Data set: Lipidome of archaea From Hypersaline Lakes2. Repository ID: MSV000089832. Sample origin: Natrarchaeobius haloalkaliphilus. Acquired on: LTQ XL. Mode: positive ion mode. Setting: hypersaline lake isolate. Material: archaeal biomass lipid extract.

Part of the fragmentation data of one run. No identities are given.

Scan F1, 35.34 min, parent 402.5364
283.329 100
284.345 19
297.366 17
385.122 6

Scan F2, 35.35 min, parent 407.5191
360.394 100
361.425 23

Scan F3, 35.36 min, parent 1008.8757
265.243 5
309.299 6
313.254 6
357.238 7
441.358 5
971.479 10
989.724 14
991.015 10
991.784 100
992.773 49

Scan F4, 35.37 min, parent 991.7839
221.259 31
265.245 49
309.145 59
353.373 51
357.169 93
397.362 35
441.284 23
485.491 39
529.477 23
573.318 48
617.442 23
661.489 33
767.554 66
768.503 29
903.666 37
947.729 47
971.518 100
972.612 48

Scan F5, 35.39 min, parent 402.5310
283.322 100
284.277 20
296.346 5
297.372 20
385.318 5

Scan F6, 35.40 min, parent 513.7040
504.098 16
505.141 100
506.078 12

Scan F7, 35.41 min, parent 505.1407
133.090 14
199.143 10
207.775 12
221.161 17
243.208 15
267.327 10
309.203 10
320.008 16
341.672 15
362.443 18
363.679 21
364.421 10
370.863 10
384.468 100
392.918 94
483.223 13
495.415 10
496.320 11

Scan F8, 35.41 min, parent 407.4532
360.398 100
361.376 26

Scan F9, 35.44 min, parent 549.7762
415.066 11
540.932 100
541.625 65

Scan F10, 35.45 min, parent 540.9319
177.140 15
199.186 11
221.279 29
229.807 23
243.290 11
251.839 22
265.226 17
273.810 19
333.893 18
341.221 17
355.954 43
378.098 14
385.387 16
399.755 11
406.442 98
414.833 100
415.504 43
519.039 11

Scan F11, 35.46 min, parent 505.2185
133.116 17
177.188 15
243.172 17
251.815 23
265.266 12
273.784 15
319.673 10
342.015 16
357.112 13
362.280 15
363.006 12
363.983 16
371.032 11
384.251 100
385.010 31
392.977 93
461.109 13
496.542 18

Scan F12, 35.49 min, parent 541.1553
133.127 16
177.197 13
243.214 8
265.316 11
309.248 8
333.780 11
341.326 12
356.077 32
377.791 11
385.452 13
399.727 8
406.469 86
414.824 100
415.497 44
496.892 9
519.034 18
520.234 7
532.451 11

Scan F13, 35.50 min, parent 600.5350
406.457 11
415.351 5
583.481 100
584.552 27

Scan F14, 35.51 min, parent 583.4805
133.146 37
177.112 34
213.004 9
221.214 23
257.251 45
265.197 25
301.150 58
302.300 11
309.189 24
327.309 10
353.201 11
397.299 12
415.388 100
416.402 14
451.466 10
495.498 46
496.538 11
539.480 31

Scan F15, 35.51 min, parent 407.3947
360.377 100
361.373 24

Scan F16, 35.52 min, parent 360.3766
336.274 100
342.313 25
343.137 35

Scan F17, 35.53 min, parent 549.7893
415.102 10
540.896 100
541.621 65

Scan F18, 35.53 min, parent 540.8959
133.144 10
177.137 10
199.235 9
221.266 20
229.753 22
243.250 11
265.290 13
333.746 8
341.325 12
355.951 25
377.927 14
385.472 12
399.915 11
406.288 61
407.020 23
415.008 100
497.049 12
520.556 9

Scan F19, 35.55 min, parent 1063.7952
341.244 99
353.301 68
385.225 75
397.220 43
441.403 100
485.434 38
529.399 60
530.522 33
573.483 49
605.229 43
617.355 43
661.457 41
693.171 49
749.456 51
755.655 41
811.469 91
975.718 37
1019.636 83

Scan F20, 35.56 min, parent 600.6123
406.432 11
415.347 5
583.461 100
584.545 32

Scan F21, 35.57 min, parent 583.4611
133.105 36
177.168 47
221.187 22
257.300 46
258.294 9
265.197 37
301.211 53
309.270 27
353.335 16
397.325 12
415.286 100
416.340 13
451.352 9
477.188 8
495.556 42
496.555 9
539.417 37
540.460 8

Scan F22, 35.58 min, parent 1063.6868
265.294 28
309.278 66
353.378 50
385.333 100
397.424 41
441.266 55
485.365 45
529.298 83
573.502 45
605.393 19
617.543 38
781.381 21
811.480 79
843.772 18
931.763 34
957.490 19
975.951 38
1019.597 45

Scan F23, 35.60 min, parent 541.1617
133.044 12
221.147 19
243.140 8
251.827 15
265.218 14
333.867 8
341.378 16
355.800 30
377.757 11
385.381 12
399.781 10
406.279 54
407.031 22
414.976 100
497.085 17
519.174 18
520.390 7
532.422 6

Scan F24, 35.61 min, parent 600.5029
406.442 12
415.369 5
583.445 100
584.463 31

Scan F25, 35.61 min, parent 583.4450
177.168 44
221.141 31
257.247 56
265.301 30
301.251 53
302.278 10
309.250 37
327.397 15
353.304 12
363.432 9
397.388 12
415.321 100
416.416 19
451.448 15
495.461 41
496.532 13
539.456 41
540.536 11

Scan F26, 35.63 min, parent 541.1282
133.101 14
177.125 14
207.828 9
221.233 19
243.296 9
251.771 15
265.201 10
273.724 11
333.868 10
341.273 13
355.983 24
377.815 10
385.288 13
406.472 64
414.942 100
496.832 9
518.921 8
520.267 7

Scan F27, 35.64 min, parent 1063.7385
265.094 40
309.351 68
341.368 45
353.227 75
385.338 100
397.380 68
441.225 39
529.341 57
573.339 43
617.539 47
661.482 35
705.335 34
799.698 41
811.589 83
931.900 41
975.762 89
1019.806 81
1020.666 59

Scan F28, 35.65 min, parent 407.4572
360.350 100
361.379 24
362.385 4

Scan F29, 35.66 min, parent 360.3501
133.318 61
264.315 100
302.450 42

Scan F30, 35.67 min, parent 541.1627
177.164 11
207.807 9
221.262 22
229.821 19
243.142 9
251.786 24
265.218 7
273.737 17
333.876 12
341.340 12
355.992 32
377.726 11
385.469 10
406.457 65
414.956 100
497.139 16
519.127 13
520.489 7

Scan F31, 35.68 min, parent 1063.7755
265.298 43
309.322 89
341.279 77
353.349 70
385.319 100
397.453 53
441.408 41
473.145 28
485.327 36
529.536 53
617.361 34
649.136 28
811.572 66
931.624 44
975.655 60
976.789 31
1019.800 45
1046.826 27

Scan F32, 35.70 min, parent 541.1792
133.140 12
177.136 11
221.241 19
251.739 17
265.234 9
333.714 8
353.247 6
355.964 28
378.030 13
385.289 12
400.037 10
406.263 50
406.989 29
414.976 100
496.869 6
518.916 8
520.598 8
523.275 8

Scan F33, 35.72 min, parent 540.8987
177.136 12
199.225 9
221.241 21
229.750 24
251.722 16
265.127 6
273.815 15
333.878 10
341.288 14
355.988 31
378.014 16
385.360 14
399.767 10
406.449 66
414.956 100
497.146 7
518.878 9
532.639 7

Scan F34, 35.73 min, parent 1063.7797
265.042 17
309.190 24
353.260 27
385.359 100
397.322 26
485.410 24
529.309 46
573.606 23
661.339 37
705.541 17
811.641 52
843.515 24
887.666 27
931.669 22
957.582 17
975.984 27
1019.840 20
1020.886 17

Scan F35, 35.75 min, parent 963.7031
221.262 47
265.190 64
309.186 100
329.331 75
353.331 60
397.200 57
441.345 67
485.447 39
529.264 43
617.467 41
637.206 30
661.518 27
767.604 92
787.579 26
831.650 29
875.723 77
876.739 30
919.708 60

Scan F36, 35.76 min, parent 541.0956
133.104 18
177.195 17
221.282 35
229.852 29
251.789 19
265.177 14
273.781 19
295.753 9
333.913 19
341.248 18
356.037 44
377.995 23
385.297 15
399.783 14
406.430 82
414.860 100
496.889 13
519.038 18

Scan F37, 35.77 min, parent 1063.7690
265.270 40
309.316 74
341.341 54
353.335 66
385.432 100
386.435 31
397.391 73
441.350 39
485.204 30
529.458 54
573.443 60
705.342 37
811.513 49
825.565 30
931.738 31
957.744 36
975.613 50
1019.750 59

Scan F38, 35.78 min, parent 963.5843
221.180 26
265.316 48
285.327 57
309.172 60
329.287 63
353.398 59
397.350 57
441.282 56
485.448 49
505.154 24
529.325 36
573.374 25
655.593 22
681.387 22
767.556 100
875.775 38
919.756 68
920.725 29

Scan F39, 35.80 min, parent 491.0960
177.172 12
199.094 8
221.179 26
229.744 19
243.224 13
265.278 9
285.280 13
305.974 19
327.827 21
329.302 12
349.918 20
384.343 77
384.988 31
392.957 100
393.929 11
447.017 10
469.240 9
482.343 12

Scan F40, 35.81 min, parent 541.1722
133.126 8
177.158 10
207.853 10
221.232 21
243.227 11
251.767 17
265.276 11
273.757 13
333.772 9
355.858 23
377.912 15
385.299 12
406.277 54
406.998 19
414.967 100
497.116 12
519.121 12
532.366 10

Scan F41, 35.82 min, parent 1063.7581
265.248 57
309.315 61
341.284 61
353.332 33
385.409 100
397.304 40
441.256 47
485.248 63
517.712 23
529.393 50
617.311 60
661.438 33
711.543 33
811.579 63
843.634 24
975.526 36
976.627 31
1019.656 46

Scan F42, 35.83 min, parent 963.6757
265.276 39
285.333 62
309.311 54
329.297 45
353.240 61
397.347 41
441.363 37
485.205 48
529.418 41
573.410 52
617.325 33
699.643 25
743.631 28
767.486 100
768.597 22
875.865 37
876.772 23
919.601 49

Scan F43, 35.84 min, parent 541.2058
133.125 11
177.178 10
207.761 8
221.105 16
243.151 10
251.759 15
265.283 11
333.904 11
341.400 8
355.762 18
377.883 9
385.241 11
399.922 11
406.482 79
415.011 100
415.844 7
497.126 15
520.485 9

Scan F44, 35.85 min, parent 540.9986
177.118 13
221.230 26
251.784 22
265.136 12
273.791 18
309.228 9
333.863 12
341.272 12
355.963 32
377.720 11
385.423 12
399.749 11
406.485 78
414.947 100
496.851 14
519.055 12
520.457 6
532.399 6

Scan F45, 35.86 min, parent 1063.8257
265.078 56
309.351 95
341.276 100
353.322 75
385.450 75
441.266 54
443.534 29
485.213 43
529.464 97
573.330 33
617.490 44
705.397 35
711.635 38
781.360 31
811.559 89
812.528 43
975.730 97
1019.872 78

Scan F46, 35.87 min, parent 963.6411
221.189 27
265.295 65
309.280 57
311.306 23
329.305 100
353.256 66
397.359 43
441.306 45
485.519 47
529.420 32
573.354 34
593.365 26
617.464 23
767.665 84
875.753 55
876.764 25
919.755 98
945.541 25

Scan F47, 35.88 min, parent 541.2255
133.157 14
177.105 13
199.200 9
221.278 30
251.848 19
273.940 16
333.751 11
341.272 13
355.938 26
377.835 12
385.382 13
399.858 11
406.450 80
415.000 100
416.010 10
496.951 10
518.928 10
532.599 10

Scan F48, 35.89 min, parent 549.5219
415.084 10
540.939 100
541.596 55

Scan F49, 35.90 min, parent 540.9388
133.131 15
177.152 12
199.160 11
221.227 23
229.791 22
251.736 21
265.174 12
309.307 12
333.736 10
341.314 12
355.897 35
378.014 17
385.287 14
406.423 100
414.804 88
415.511 31
519.148 12
520.443 13

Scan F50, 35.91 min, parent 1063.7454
265.204 36
309.115 64
385.316 100
397.359 41
441.267 41
485.350 29
486.949 24
513.576 23
529.467 46
573.407 50
705.427 34
737.381 22
799.668 28
811.579 63
812.445 40
843.534 23
975.958 23
1019.639 28

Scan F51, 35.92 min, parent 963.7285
221.228 32
265.231 41
285.208 55
309.311 89
329.291 63
353.320 55
397.260 63
441.346 51
485.208 62
529.505 26
573.445 35
611.589 27
655.662 39
661.640 38
767.458 100
831.685 44
875.822 53
919.679 96

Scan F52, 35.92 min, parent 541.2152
177.220 16
221.208 35
243.299 18
251.737 23
265.233 19
273.821 24
333.937 16
341.342 15
355.770 26
377.862 22
385.359 21
406.483 100
407.440 11
414.810 98
415.500 55
496.745 15
519.696 11
532.396 13

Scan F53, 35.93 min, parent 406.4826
89.066 5
133.157 26
155.020 6
199.144 29
221.266 100
265.285 29
384.250 8
385.303 5

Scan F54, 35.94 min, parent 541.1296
133.113 11
177.138 12
207.777 10
221.232 21
243.274 13
251.753 14
273.860 11
334.025 10
341.348 11
355.948 25
377.918 15
385.326 12
399.906 11
406.437 58
414.936 100
496.939 15
519.081 10
532.579 8

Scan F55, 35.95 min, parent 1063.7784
265.276 67
267.260 27
309.213 53
341.353 66
353.274 72
385.243 100
441.226 30
485.329 40
529.204 87
530.536 28
561.493 29
573.452 61
711.791 28
811.686 62
812.651 27
957.836 33
975.890 41
1019.569 39

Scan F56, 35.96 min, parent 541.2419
133.127 17
177.105 14
199.159 12
221.274 28
229.777 26
265.225 12
273.840 19
333.743 12
341.347 15
356.034 40
378.000 16
385.297 19
399.721 14
406.440 100
414.797 98
496.876 15
518.904 15
532.647 11

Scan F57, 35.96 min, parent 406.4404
133.122 34
177.132 51
221.242 100
222.237 5
239.266 13
243.132 56
243.834 15
265.241 40
287.209 7
362.292 30

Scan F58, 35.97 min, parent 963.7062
265.223 55
285.282 44
309.255 65
329.312 75
353.237 65
397.402 31
441.342 64
485.460 48
529.285 28
549.434 36
617.452 31
655.568 26
767.568 100
768.737 34
831.743 24
875.541 64
919.710 56
920.902 32

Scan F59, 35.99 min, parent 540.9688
133.166 13
177.160 13
199.257 8
221.100 17
229.780 17
243.291 8
251.732 15
265.244 8
333.702 7
341.326 12
355.913 22
377.669 9
385.382 11
406.480 71
415.005 100
415.929 7
497.156 14
519.103 11

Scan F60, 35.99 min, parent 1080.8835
265.212 4
309.361 5
341.321 6
353.341 5
385.317 7
397.255 5
441.333 4
1061.867 8
1063.124 15
1063.760 100
1064.736 55

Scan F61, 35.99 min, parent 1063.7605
265.254 59
309.285 93
311.180 36
353.202 77
385.426 71
397.350 50
441.212 49
487.428 45
529.341 78
573.400 49
623.645 41
649.334 36
705.451 36
811.484 69
843.660 37
957.097 43
975.839 82
1019.825 100

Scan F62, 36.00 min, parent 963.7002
221.137 55
265.303 70
285.293 46
309.276 66
329.224 82
353.327 78
397.295 75
441.411 31
485.242 33
529.448 37
573.607 45
611.433 29
617.430 40
681.276 26
705.621 31
767.516 90
875.690 75
919.729 100

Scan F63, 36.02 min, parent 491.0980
133.118 15
177.168 12
229.821 14
243.265 9
251.800 18
265.149 9
273.803 9
285.245 10
305.889 18
309.141 7
327.942 18
329.249 11
349.957 23
392.903 100
393.968 8
446.812 7
468.908 9
482.575 21

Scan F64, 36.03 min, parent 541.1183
133.091 11
177.187 12
221.217 24
229.752 17
243.175 11
265.232 12
334.014 10
341.323 11
355.786 19
377.817 10
385.376 13
399.743 7
406.357 59
407.039 20
414.989 100
497.055 10
519.129 12
520.370 9

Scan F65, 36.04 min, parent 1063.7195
221.260 33
265.268 34
309.314 69
341.379 77
353.350 96
385.362 95
397.229 59
441.409 46
485.400 33
573.497 66
661.248 31
705.595 35
749.419 32
811.520 100
931.809 30
975.815 81
1019.582 42
1020.846 30

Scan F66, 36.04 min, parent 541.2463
177.167 17
221.129 23
229.812 24
243.221 10
251.840 16
265.268 13
273.751 17
333.966 12
341.239 15
356.027 34
377.764 13
385.312 12
406.493 100
407.488 10
414.821 78
497.082 11
519.054 12
520.316 9

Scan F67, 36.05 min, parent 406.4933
155.179 4
177.229 62
195.216 5
199.148 46
199.760 4
221.276 100
243.301 74
265.211 23
309.351 8
362.302 19
363.011 13

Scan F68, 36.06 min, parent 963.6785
265.275 73
285.234 63
309.218 100
311.366 45
329.388 96
353.317 100
397.393 75
441.218 75
485.398 72
529.455 61
573.415 52
617.475 48
655.653 35
767.517 75
831.836 35
857.604 46
875.543 63
919.644 91

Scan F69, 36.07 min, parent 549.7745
415.106 11
540.871 100
541.603 50

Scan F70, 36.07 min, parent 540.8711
133.140 11
177.207 10
221.277 20
229.772 17
243.176 10
265.320 10
317.688 5
333.966 9
353.236 6
355.903 24
377.982 11
385.454 8
399.713 6
406.454 67
415.009 100
415.943 5
497.235 9
518.957 5

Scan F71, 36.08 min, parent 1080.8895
265.188 5
309.349 4
341.289 5
353.294 4
385.319 8
485.394 4
529.362 5
1061.736 13
1062.816 10
1063.740 100
1064.776 52

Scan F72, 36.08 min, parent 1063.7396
265.240 57
341.307 61
353.193 56
355.272 32
385.379 78
386.352 35
441.322 55
485.501 91
529.478 59
573.301 100
605.396 40
617.423 45
661.617 70
711.784 49
811.611 68
931.645 51
975.768 31
1020.043 52

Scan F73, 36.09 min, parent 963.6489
221.249 32
265.146 53
285.337 67
309.322 100
329.234 80
353.273 34
397.177 61
441.384 54
485.415 69
529.467 25
567.546 26
573.407 31
617.459 47
661.442 34
767.606 90
857.390 39
875.688 55
919.714 79

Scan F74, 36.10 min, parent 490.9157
177.149 13
199.190 11
207.768 8
221.213 22
265.306 10
273.840 12
285.314 13
295.787 8
305.914 17
327.943 20
329.250 9
349.956 20
384.194 78
384.996 26
392.983 100
447.112 8
469.118 16
482.336 13
